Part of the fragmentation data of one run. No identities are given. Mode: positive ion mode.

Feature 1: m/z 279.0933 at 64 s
80.9486 [22]
118.9945 [8]
219.0590 [29]
227.1764 [7]
238.2808 [8]
279.0939 [100]

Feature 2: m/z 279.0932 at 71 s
71.9494 [6]
80.9483 [13]
132.0372 [7]
219.0579 [44]
273.2446 [8]
279.0943 [100]

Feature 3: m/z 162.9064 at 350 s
50.9915 [32]
67.0615 [37]
80.9485 [100]
101.0154 [42]
119.0600 [39]
122.0721 [82]
150.9429 [39]

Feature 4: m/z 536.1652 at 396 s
73.0473 [5]
91.0575 [29]
149.0453 [17]
167.0558 [46]
225.0450 [7]
239.0951 [11]
281.0501 [12]
283.0335 [6]
299.0625 [100]
344.9780 [12]

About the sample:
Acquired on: Q Exactive
Study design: Vial cap septa from different ThermoFisher vial types were tested for releasing contaminants into solvent blanks. Runs are blank injections in vials with different caps or with no cap.
This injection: method: Q Exactive; run type: blank
Project: ThermoFisher vial caps septum contaminants
Tags: Contaminants
